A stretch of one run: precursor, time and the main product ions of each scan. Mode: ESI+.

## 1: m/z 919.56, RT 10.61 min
Peak,m/z,RelativeIntensity
1,531.239,999
2,559.235,462
3,503.245,440
4,591.260,403
5,515.245,315
6,518.231,289
7,485.233,239
8,532.242,189
9,504.252,187
10,513.229,178
11,476.265,178
12,563.265,167
13,491.244,160
14,475.209,115
15,535.236,115
16,477.263,112
17,659.290,103
18,420.230,96
19,460.224,93
20,599.265,89
21,592.266,80
22,560.236,77
23,651.276,76
24,519.271,73
25,541.220,70
26,492.249,68
27,459.216,61
28,452.220,61
29,549.247,56
30,505.254,56
31,81.070,55
32,521.218,55
33,516.246,51
34,545.253,48
35,627.258,47
36,609.267,42

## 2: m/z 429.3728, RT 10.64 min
Peak,m/z,RelativeIntensity
1,165.091,999
2,57.071,174
3,163.112,151
4,205.122,124
5,71.086,124
6,191.106,122
7,177.091,120
8,149.096,90
9,85.102,70
10,164.083,65
11,95.086,58
12,219.138,50
13,166.094,49
14,175.111,48
15,81.070,47
16,109.101,43
17,69.070,37
18,83.086,34
19,233.153,30
20,173.132,29
21,201.127,28
22,159.116,26
23,137.096,24
24,187.112,22
25,139.075,21

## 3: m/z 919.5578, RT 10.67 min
Peak,m/z,RelativeIntensity
1,531.239,999
2,559.234,481
3,591.260,438
4,503.244,305
5,515.244,269
6,485.233,233
7,532.242,178
8,513.229,164
9,476.260,159
10,504.251,158
11,659.287,101
12,541.223,82
13,560.237,80
14,599.265,78
15,592.263,71
16,477.268,68
17,459.217,67
18,627.261,64
19,516.248,49
20,514.234,41
21,460.226,39
22,486.231,33
23,486.213,32
24,518.229,32
25,545.255,30
26,505.259,26
27,473.237,25
28,492.256,24

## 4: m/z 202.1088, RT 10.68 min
Peak,m/z,RelativeIntensity
1,161.082,999
2,120.056,176
3,202.109,131
4,63.967,90
5,179.092,66
6,79.030,61
7,93.045,49
8,134.071,45
9,162.087,43
10,121.064,41
11,145.101,32
12,175.098,29
13,159.117,29
14,68.050,27
15,119.061,25

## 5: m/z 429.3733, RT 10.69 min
Peak,m/z,RelativeIntensity
1,165.091,999
2,57.071,175
3,163.112,158
4,205.122,153
5,71.086,142
6,177.091,126
7,191.107,117
8,149.096,90
9,85.102,75
10,219.138,64
11,164.083,61
12,95.086,59
13,175.111,57
14,81.070,53
15,69.070,45
16,166.094,43
17,137.096,32
18,201.126,29
19,109.101,29
20,215.144,28
21,159.117,27
22,83.086,26
23,187.112,25
24,233.154,25
25,173.133,24
26,177.128,23
27,139.075,21
28,55.055,21
29,97.101,21

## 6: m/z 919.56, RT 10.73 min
Peak,m/z,RelativeIntensity
1,531.239,999
2,559.234,505
3,503.244,482
4,591.260,439
5,515.245,316
6,504.251,250
7,476.259,238
8,485.234,220
9,532.243,187
10,513.229,164
11,659.285,121
12,477.265,96
13,592.262,94
14,560.239,94
15,541.223,81
16,627.257,75
17,599.267,74
18,459.216,71
19,460.225,64
20,81.070,53
21,516.245,48
22,95.086,46
23,518.230,42
24,545.253,41
25,486.196,28
26,121.101,23
27,93.070,22
28,473.231,21

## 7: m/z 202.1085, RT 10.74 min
Peak,m/z,RelativeIntensity
1,161.082,999
2,202.109,167
3,120.056,161
4,79.030,64
5,179.092,63
6,93.045,54
7,159.116,52
8,134.071,47
9,175.097,38
10,162.088,38
11,66.022,34
12,145.101,33
13,121.063,30

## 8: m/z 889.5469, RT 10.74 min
Peak,m/z,RelativeIntensity
1,533.218,999
2,561.213,228
3,593.239,184
4,505.223,172
5,534.221,140
6,517.223,135
7,487.211,123
8,551.230,71
9,461.196,48
10,523.234,47
11,594.242,43
12,69.070,41
13,611.247,40
14,489.229,38
15,515.203,37
16,562.216,36
17,95.086,22
18,552.233,22
19,81.070,22

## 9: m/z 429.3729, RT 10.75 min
Peak,m/z,RelativeIntensity
1,165.091,999
2,57.071,172
3,163.112,155
4,71.086,146
5,177.091,134
6,205.122,130
7,191.107,121
8,149.096,111
9,85.102,81
10,95.086,64
11,81.070,58
12,164.083,56
13,219.138,52
14,175.112,47
15,69.070,39
16,166.095,39
17,109.101,38
18,137.096,33
19,187.112,32
20,83.086,32
21,173.132,29
22,201.128,27
23,159.117,26
24,135.080,24
25,233.154,24
26,311.294,24
27,177.127,23
28,107.086,23
29,215.143,22
30,139.075,22
31,173.096,22
32,97.101,21

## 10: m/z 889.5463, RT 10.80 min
Peak,m/z,RelativeIntensity
1,533.218,999
2,561.212,234
3,593.237,191
4,505.223,186
5,534.220,173
6,487.213,146
7,517.225,131
8,551.228,82
9,461.194,56
10,543.203,54
11,69.070,52
12,562.217,30
13,81.071,29
14,611.249,29
15,95.086,28
16,93.070,26
17,506.228,26
18,489.232,21
19,523.233,20
20,109.102,20

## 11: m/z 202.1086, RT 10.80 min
Peak,m/z,RelativeIntensity
1,161.082,999
2,120.056,158
3,202.109,102
4,93.045,54
5,162.087,53
6,179.093,51
7,134.071,50
8,121.064,45
9,79.030,41
10,145.101,37
11,119.060,32
12,114.956,26

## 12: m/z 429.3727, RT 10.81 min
Peak,m/z,RelativeIntensity
1,165.091,999
2,57.071,173
3,163.112,156
4,71.086,140
5,205.122,125
6,177.091,124
7,191.107,122
8,149.096,107
9,85.102,70
10,95.086,66
11,81.070,62
12,175.112,57
13,166.095,56
14,164.083,55
15,219.138,44
16,109.102,39
17,69.071,34
18,187.112,32
19,97.102,29
20,159.116,29
21,215.143,26
22,83.086,26
23,311.295,24
24,173.133,24
25,137.096,24
26,177.127,23
27,201.127,21

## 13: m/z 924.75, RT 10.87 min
Peak,m/z,RelativeIntensity
1,924.752,999
2,81.070,142
3,551.408,128
4,219.136,84
5,261.182,82
6,619.470,65
7,107.086,61
8,620.480,55
9,109.101,54
10,263.161,54
11,93.070,54
12,121.101,48
13,892.706,47
14,133.101,44
15,345.242,43
16,193.120,42
17,906.733,42
18,277.178,42
19,69.071,42
20,413.307,37

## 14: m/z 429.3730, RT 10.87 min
Peak,m/z,RelativeIntensity
1,165.091,999
2,57.071,202
3,163.112,167
4,71.086,150
5,191.106,137
6,177.091,135
7,205.122,116
8,149.096,90
9,85.101,77
10,164.083,71
11,175.112,67
12,95.086,64
13,81.070,54
14,219.138,45
15,69.070,41
16,109.101,36
17,166.094,35
18,83.086,33
19,187.112,32
20,311.294,32
21,201.127,31
22,177.127,30
23,139.075,30
24,97.101,29
25,159.117,26
26,233.154,26
27,173.133,25

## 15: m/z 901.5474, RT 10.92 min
Peak,m/z,RelativeIntensity
1,545.219,999
2,573.213,286
3,499.213,255
4,529.224,244
5,517.224,235
6,546.221,199
7,605.239,117
8,555.202,86
9,518.229,79
10,473.194,56
11,574.215,53
12,535.235,52
13,501.232,48
14,500.214,45
15,563.225,44
16,527.208,43
17,530.229,42
18,69.070,42
19,562.220,38
20,516.219,30
21,471.219,29
22,561.214,28
23,606.241,27
24,489.191,24
25,81.070,23
26,83.086,22
27,577.245,22

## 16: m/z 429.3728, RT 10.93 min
Peak,m/z,RelativeIntensity
1,165.091,999
2,57.071,180
3,163.112,149
4,205.122,138
5,191.107,137
6,71.086,133
7,177.091,123
8,149.096,107
9,85.102,84
10,164.083,72
11,95.086,61
12,81.070,60
13,175.112,56
14,219.138,50
15,69.070,44
16,166.094,40
17,83.086,38
18,109.102,38
19,187.111,35
20,201.128,34
21,137.096,29
22,97.101,27
23,159.117,24
24,311.292,24
25,139.075,23
26,177.126,23
27,233.153,22
28,189.127,22
29,173.132,22
30,55.055,21

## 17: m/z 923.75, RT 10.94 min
Peak,m/z,RelativeIntensity
1,551.205,999
2,923.746,519
3,552.210,185
4,595.195,184
5,551.403,96
6,645.229,78
7,905.726,53
8,81.070,46
9,245.151,42
10,596.203,41
11,95.086,29
12,569.217,28
13,261.182,26
14,523.209,25
15,586.213,24
16,193.120,22
17,627.221,21
18,906.728,20

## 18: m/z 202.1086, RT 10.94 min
Peak,m/z,RelativeIntensity
1,161.082,999
2,120.056,182
3,202.109,127
4,179.092,75
5,93.045,60
6,134.071,53
7,121.063,49
8,79.030,48
9,162.087,46
10,114.956,42
11,159.117,37
12,145.101,30

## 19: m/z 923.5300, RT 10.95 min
Peak,m/z,RelativeIntensity
1,551.206,999
2,595.195,204
3,552.209,177
4,64.021,90
5,645.229,74
6,569.218,68
7,585.207,51
8,601.240,51
9,596.196,49
10,245.152,48
11,551.401,44
12,586.217,43
13,627.219,37
14,81.070,34
15,525.225,28

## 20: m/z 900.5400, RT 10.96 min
Peak,m/z,RelativeIntensity
1,545.218,999
2,517.223,315
3,573.213,273
4,499.213,235
5,529.223,234
6,605.239,124
7,561.213,108
8,555.202,79
9,535.235,61
10,527.208,55
11,563.228,53
12,473.192,46
13,562.218,42
14,69.070,41
15,593.238,38
16,516.215,37
17,501.238,36
18,518.230,30
19,471.219,30
20,577.244,27
21,621.233,26
22,489.190,26
23,515.206,25
24,500.179,25
25,97.101,22
26,83.086,21

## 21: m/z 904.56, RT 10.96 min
Peak,m/z,RelativeIntensity
1,546.222,999
2,547.224,943
3,545.219,360
4,500.217,294
5,531.233,273
6,575.219,268
7,574.217,264
8,530.226,253
9,519.231,244
10,501.222,244
11,518.227,232
12,548.227,210
13,529.221,160
14,607.245,117
15,499.211,112
16,606.241,106
17,517.222,102
18,502.235,91
19,556.205,86
20,532.241,83
21,69.070,77
22,573.214,76
23,520.237,75
24,557.208,72
25,564.229,72
26,576.221,68
27,528.211,66
28,536.237,65
29,503.234,58
30,565.239,49
31,474.193,49
32,537.243,48
33,472.220,47
34,83.086,45
35,475.198,45
36,559.234,41

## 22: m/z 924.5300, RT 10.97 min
Peak,m/z,RelativeIntensity
1,551.206,999
2,552.208,555
3,595.195,183
4,596.199,136
5,569.216,70
6,645.232,56
7,586.214,54
8,646.239,53
9,601.246,47
10,585.214,44
11,602.251,42
12,553.210,40
13,523.210,37
14,525.223,34
15,570.216,33
16,627.221,28
17,587.222,23
18,547.232,22
19,583.227,21
20,551.388,21

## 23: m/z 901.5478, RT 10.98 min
Peak,m/z,RelativeIntensity
1,545.218,999
2,573.213,282
3,499.213,242
4,529.223,225
5,517.223,223
6,546.221,183
7,605.239,119
8,555.202,74
9,518.228,67
10,574.215,58
11,527.208,44
12,535.234,44
13,69.070,43
14,563.228,40
15,473.192,40
16,562.218,39
17,530.227,39
18,561.212,38
19,501.238,36
20,500.212,34
21,471.218,33
22,516.216,29
23,489.230,24
24,577.243,24
25,83.086,23
26,564.232,23

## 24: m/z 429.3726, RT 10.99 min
Peak,m/z,RelativeIntensity
1,165.091,999
2,57.071,184
3,163.112,161
4,71.086,141
5,205.122,139
6,177.091,137
7,191.107,126
8,149.096,109
9,164.083,81
10,85.102,70
11,95.086,62
12,81.070,62
13,219.138,54
14,175.112,52
15,166.094,47
16,69.070,42
17,83.086,35
18,109.102,32
19,187.112,29
20,159.117,27
21,177.127,27
22,173.132,27
23,139.075,26
24,201.127,26
25,311.295,24
26,233.153,22
27,137.096,22
28,97.101,21

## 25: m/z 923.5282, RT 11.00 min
Peak,m/z,RelativeIntensity
1,551.205,999
2,595.195,217
3,552.208,183
4,645.232,78
5,569.217,68
6,585.209,60
7,601.242,52
8,596.201,43
9,586.216,35
10,627.217,33
11,523.211,32
12,525.226,25
13,572.202,20

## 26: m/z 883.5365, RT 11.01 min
Peak,m/z,RelativeIntensity
1,545.218,999
2,499.212,332
3,529.223,294
4,573.213,223
5,517.223,194
6,546.221,163
7,605.238,67
8,555.202,65
9,500.222,63
10,501.233,61
11,471.218,58
12,527.206,53
13,473.189,51
14,530.228,43
15,574.216,39
16,489.229,39
17,518.232,38
18,486.204,35
19,69.070,34
20,503.202,29
21,487.211,24
22,514.196,23
23,490.234,23

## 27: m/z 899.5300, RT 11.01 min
Peak,m/z,RelativeIntensity
1,517.223,999
2,561.213,891
3,621.234,263
4,593.239,256
5,515.207,198
6,562.219,123
7,516.215,115
8,563.228,84
9,533.218,84
10,505.183,83
11,548.204,80
12,489.183,74
13,535.236,73
14,501.189,64
15,545.218,51
16,518.226,48
17,549.254,47
18,620.224,46
19,460.225,38
20,69.070,36
21,534.224,32
22,544.207,31
23,506.234,29
24,499.212,26
25,83.086,23
26,543.200,22
27,603.223,22
28,575.229,21
29,474.206,21
30,488.217,21

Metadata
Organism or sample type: Euphorbiaceae
MS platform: Q-Exactive Plus
Preparation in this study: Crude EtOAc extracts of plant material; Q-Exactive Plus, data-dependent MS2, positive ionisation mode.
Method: Q-Exactive Plus, ddMS2, positive mode
Setting: New Caledonia
Material: plant crude extract
Extract: ethyl acetate
Project: New Caledonian Euphorbiaceae part1
Keywords: euphorbiaceae, new-caledonia
